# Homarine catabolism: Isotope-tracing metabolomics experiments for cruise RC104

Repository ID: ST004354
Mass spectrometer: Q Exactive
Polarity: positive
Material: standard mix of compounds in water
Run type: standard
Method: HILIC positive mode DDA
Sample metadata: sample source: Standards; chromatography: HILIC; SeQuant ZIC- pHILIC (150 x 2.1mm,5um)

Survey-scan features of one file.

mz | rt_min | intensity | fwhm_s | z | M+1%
663.8615 | 22.06 | 1.9e4 | 10 | - | -
426.9479 | 22.06 | 1.0e4 | 16 | - | -
172.1524 | 22.06 | 8.9e3 | 74 | - | -
216.0052 | 22.06 | 7.8e3 | 13 | - | -
202.0399 | 22.06 | 7.3e3 | 18 | - | -
330.9751 | 22.08 | 1.4e4 | 42 | - | -
525.8930 | 22.08 | 1.2e4 | 5 | - | -
241.9988 | 22.08 | 1.2e4 | 126 | - | -
73.0783 | 22.08 | 9.9e3 | 21 | - | -
499.9511 | 22.08 | 9.8e3 | 48 | - | -
324.9676 | 22.08 | 8.5e3 | 5 | - | -
665.8582 | 22.08 | 8.3e3 | 16 | - | -
115.0601 | 22.11 | 1.9e4 | 11 | - | -
212.1433 | 22.11 | 1.0e4 | 52 | - | -
285.9885 | 22.11 | 1.0e4 | 13 | - | -
152.1281 | 22.11 | 7.9e3 | 16 | - | -
245.0197 | 22.13 | 9.9e3 | 17 | - | -
243.0311 | 22.13 | 9.7e3 | 14 | - | -
127.0727 | 22.15 | 2.4e4 | 402 | - | -
142.0479 | 22.15 | 2.1e4 | 11 | - | -
101.0794 | 22.15 | 9.9e3 | 8 | - | -
224.9872 | 22.15 | 8.7e3 | 12 | - | -
512.8947 | 22.15 | 8.2e3 | 16 | - | -
97.0845 | 22.17 | 1.6e4 | 24 | - | -
241.1545 | 22.17 | 1.2e4 | 61 | - | -
301.9517 | 22.17 | 1.0e4 | 8 | - | -
626.9091 | 22.17 | 8.8e3 | 28 | - | -
88.0888 | 22.17 | 8.6e3 | 22 | - | -
244.0235 | 22.17 | 7.5e3 | 12 | - | -
91.0547 | 22.19 | 1.4e4 | 51 | - | -
336.1222 | 22.19 | 1.2e4 | 8 | - | -
142.0037 | 22.19 | 9.0e3 | 22 | - | -
346.9498 | 22.22 | 8.5e3 | 26 | - | -
153.0505 | 22.22 | 8.0e3 | 17 | - | -
142.1226 | 22.22 | 6.8e3 | 9 | - | -
142.0479 | 22.24 | 2.4e4 | 16 | - | -
161.0407 | 22.24 | 7.5e3 | 11 | - | -
190.0498 | 22.24 | 6.6e3 | 9 | - | -
164.0281 | 22.26 | 7.8e3 | 36 | - | -
175.0536 | 22.26 | 7.1e3 | 15 | - | -
104.0307 | 22.26 | 7.0e3 | 15 | - | -
434.9291 | 22.26 | 6.9e3 | 25 | - | -
91.0295 | 22.28 | 1.4e4 | 62 | - | -
118.1228 | 22.28 | 9.5e3 | 47 | - | -
109.1014 | 22.28 | 8.1e3 | 15 | - | -
150.0267 | 22.28 | 7.5e3 | 29 | - | -
130.1590 | 22.31 | 1.6e4 | 38 | - | -
500.9478 | 22.31 | 7.6e3 | 27 | - | -
197.9719 | 22.31 | 7.4e3 | 15 | - | -
124.0968 | 22.31 | 7.1e3 | 23 | - | -
103.0869 | 22.33 | 1.3e4 | 41 | - | -
73.0776 | 22.33 | 8.7e3 | 20 | - | -
109.0763 | 22.33 | 8.1e3 | 11 | - | -
749.8283 | 22.33 | 7.8e3 | 16 | - | -
650.8827 | 22.33 | 7.0e3 | 11 | - | -
279.1589 | 22.35 | 1.3e4 | 77 | - | -
100.0397 | 22.35 | 1.2e4 | 28 | - | -
161.1072 | 22.35 | 1.0e4 | 23 | - | -
142.9963 | 22.35 | 1.0e4 | 19 | - | -
313.1430 | 22.35 | 8.1e3 | 36 | - | -
123.0153 | 22.40 | 1.5e4 | 34 | - | -
390.9396 | 22.40 | 9.6e3 | 7 | - | -
89.0602 | 22.42 | 9.2e3 | 27 | - | -
172.1524 | 22.42 | 8.8e3 | 8 | - | -
103.5523 | 22.42 | 8.0e3 | 13 | - | -
157.1335 | 22.42 | 6.9e3 | 11 | - | -
141.0065 | 22.45 | 6.9e3 | 19 | - | -
197.1284 | 22.45 | 6.7e3 | 16 | - | -
163.0752 | 22.47 | 8.4e3 | 11 | - | -
149.1172 | 22.47 | 7.5e3 | 16 | - | -
213.2823 | 22.47 | 6.9e3 | 8 | - | -
223.0208 | 22.49 | 1.5e4 | 95 | - | -
88.0889 | 22.49 | 1.2e4 | 13 | - | -
123.1124 | 22.49 | 1.1e4 | 11 | - | -
97.0845 | 22.49 | 1.0e4 | 24 | - | -
111.5410 | 22.49 | 8.3e3 | 19 | - | -
83.0380 | 22.51 | 2.8e4 | 40 | - | -
280.9987 | 22.51 | 1.2e4 | 41 | - | -
418.9515 | 22.51 | 1.1e4 | 17 | - | -
169.1221 | 22.51 | 6.9e3 | 15 | - | -
164.6113 | 22.53 | 9.8e3 | 20 | - | -
109.1015 | 22.53 | 8.5e3 | 24 | - | -
287.0208 | 22.53 | 8.2e3 | 15 | - | -
283.9538 | 22.53 | 6.6e3 | 21 | - | -
179.0637 | 22.53 | 6.5e3 | 11 | - | -
285.9884 | 22.55 | 9.7e3 | 20 | - | -
223.0579 | 22.55 | 9.6e3 | 13 | - | -
454.9604 | 22.55 | 7.9e3 | 8 | - | -
269.9738 | 22.57 | 8.4e3 | 13 | - | -
747.8304 | 22.57 | 8.3e3 | 8 | - | -
156.9835 | 22.60 | 2.5e4 | 9 | - | -
307.9561 | 22.62 | 1.8e4 | 44 | - | -
105.0743 | 22.62 | 8.3e3 | 13 | - | -
225.9839 | 22.62 | 7.8e3 | 25 | - | -
156.9852 | 22.62 | 7.7e3 | 7 | - | -
142.0479 | 22.67 | 2.3e4 | 14 | - | -
329.9640 | 22.67 | 1.5e4 | 62 | - | -
226.1801 | 22.67 | 8.8e3 | 12 | - | -
226.0530 | 22.67 | 8.7e3 | 37 | - | -
394.0065 | 22.67 | 8.2e3 | 14 | - | -
525.8933 | 22.69 | 9.6e3 | 19 | - | -
175.0535 | 22.69 | 9.2e3 | 13 | - | -
330.9752 | 22.72 | 1.2e4 | 14 | - | -
375.1159 | 22.72 | 9.9e3 | 34 | - | -
158.9861 | 22.72 | 7.2e3 | 8 | - | -
141.0220 | 22.72 | 6.7e3 | 14 | - | -
115.0602 | 22.74 | 1.8e4 | 63 | - | -
319.1142 | 22.74 | 1.5e4 | 13 | - | -
101.1077 | 22.74 | 1.4e4 | 53 | - | -
91.0296 | 22.74 | 1.1e4 | 24 | - | -
112.0997 | 22.74 | 1.1e4 | 137 | - | -
114.1046 | 22.74 | 1.1e4 | 19 | - | -
123.1123 | 22.74 | 9.9e3 | 14 | - | -
142.0480 | 22.76 | 2.5e4 | 7 | - | -
123.0655 | 22.76 | 1.8e4 | 25 | - | -
140.0168 | 22.76 | 1.4e4 | 33 | - | -
153.0505 | 22.76 | 1.3e4 | 19 | - | -
253.9522 | 22.76 | 1.1e4 | 8 | - | -
122.9684 | 22.76 | 7.5e3 | 8 | - | -
346.9498 | 22.76 | 7.2e3 | 7 | - | -
159.0303 | 22.79 | 2.4e4 | 29 | - | -
228.2321 | 22.79 | 1.5e4 | 50 | - | -
186.1852 | 22.79 | 1.2e4 | 65 | - | -
230.0844 | 22.79 | 1.1e4 | 22 | - | -
287.9511 | 22.79 | 8.4e3 | 18 | - | -
319.1142 | 22.81 | 1.6e4 | 12 | - | -
222.0240 | 22.81 | 1.0e4 | 34 | - | -
165.0120 | 22.81 | 9.1e3 | 22 | - | -
329.9788 | 22.81 | 7.7e3 | 12 | - | -
172.1160 | 22.81 | 6.9e3 | 19 | - | -
62.9824 | 22.83 | 2.3e4 | 20 | - | -
219.9892 | 22.83 | 2.2e4 | 14 | - | -
201.0300 | 22.83 | 1.7e4 | 114 | - | -
202.9970 | 22.83 | 1.6e4 | 15 | - | -
75.0941 | 22.83 | 1.6e4 | 80 | - | -
165.0303 | 22.83 | 1.5e4 | 17 | - | -
498.9147 | 22.83 | 1.3e4 | 72 | - | -
418.9517 | 22.83 | 1.0e4 | 12 | - | -
141.0065 | 22.83 | 9.7e3 | 8 | - | -
142.1226 | 22.83 | 8.9e3 | 13 | - | -
354.9774 | 22.85 | 1.5e4 | 45 | - | -
99.0557 | 22.85 | 1.4e4 | 74 | - | -
131.0815 | 22.85 | 1.4e4 | 160 | - | -
198.0549 | 22.85 | 9.0e3 | 17 | - | -
122.9132 | 22.85 | 8.8e3 | 8 | - | -
157.1336 | 22.85 | 8.0e3 | 7 | - | -
94.5484 | 22.85 | 7.8e3 | 14 | - | -
138.9688 | 22.85 | 7.8e3 | 14 | - | -
214.9012 | 22.85 | 7.4e3 | 12 | - | -
167.0127 | 22.88 | 1.3e4 | 58 | - | -
72.0776 | 22.88 | 1.0e4 | 25 | - | -
208.0737 | 22.88 | 9.6e3 | 17 | - | -
103.0870 | 22.90 | 1.3e4 | 18 | - | -
152.0359 | 22.90 | 1.0e4 | 33 | - | -
245.0198 | 22.92 | 1.4e4 | 41 | - | -
603.8936 | 22.92 | 1.3e4 | 25 | - | -
353.9808 | 22.92 | 1.2e4 | 33 | - | -
336.1223 | 22.92 | 1.1e4 | 28 | - | -
142.9963 | 22.92 | 1.0e4 | 18 | - | -
158.0317 | 22.92 | 8.2e3 | 16 | - | -
214.0695 | 22.95 | 1.9e4 | 15 | - | -
649.8814 | 22.95 | 1.3e4 | 57 | - | -
191.9571 | 22.95 | 9.4e3 | 21 | - | -
74.1011 | 22.97 | 1.8e4 | 77 | - | -
174.9931 | 22.97 | 8.1e3 | 8 | - | -
66.0345 | 22.99 | 1.5e4 | 18 | - | -
394.0065 | 22.99 | 1.0e4 | 8 | - | -
164.0280 | 22.99 | 9.2e3 | 22 | - | -
518.8926 | 22.99 | 9.2e3 | 15 | - | -
308.9901 | 23.01 | 1.5e4 | 57 | - | -
71.0691 | 23.01 | 1.4e4 | 50 | - | -
172.1524 | 23.01 | 1.4e4 | 26 | - | -
315.9986 | 23.03 | 2.0e4 | 130 | - | -
163.5251 | 23.03 | 1.6e4 | 61 | - | -
164.6112 | 23.03 | 1.4e4 | 31 | - | -
257.1528 | 23.03 | 9.1e3 | 38 | - | -
166.0734 | 23.05 | 2.2e4 | 99 | - | -
137.9802 | 23.05 | 2.1e4 | 27 | - | -
544.9376 | 23.05 | 1.4e4 | 84 | - | -
175.9899 | 23.05 | 1.1e4 | 31 | - | -
212.9383 | 23.05 | 1.1e4 | 12 | - | -
164.1055 | 23.05 | 1.1e4 | 14 | - | -
499.9514 | 23.05 | 1.0e4 | 48 | - | -
232.1142 | 23.05 | 1.0e4 | 36 | - | -
97.0013 | 23.05 | 1.0e4 | 24 | - | -
747.8309 | 23.05 | 8.6e3 | 8 | - | -
97.0846 | 23.08 | 1.1e4 | 19 | - | -
218.0029 | 23.08 | 1.0e4 | 12 | - | -
114.1046 | 23.08 | 9.6e3 | 11 | - | -
65.0117 | 23.08 | 9.4e3 | 27 | - | -
183.9942 | 23.08 | 9.3e3 | 15 | - | -
138.0551 | 23.08 | 7.4e3 | 11 | - | -
142.0480 | 23.10 | 3.3e4 | 19 | - | -
123.1123 | 23.10 | 2.2e4 | 13 | - | -
368.9574 | 23.10 | 1.8e4 | 15 | - | -
319.1144 | 23.10 | 1.6e4 | 17 | - | -
285.9887 | 23.10 | 1.4e4 | 28 | - | -
329.9789 | 23.10 | 1.1e4 | 8 | - | -
97.9979 | 23.10 | 1.1e4 | 8 | - | -
68.0502 | 23.10 | 1.0e4 | 30 | - | -
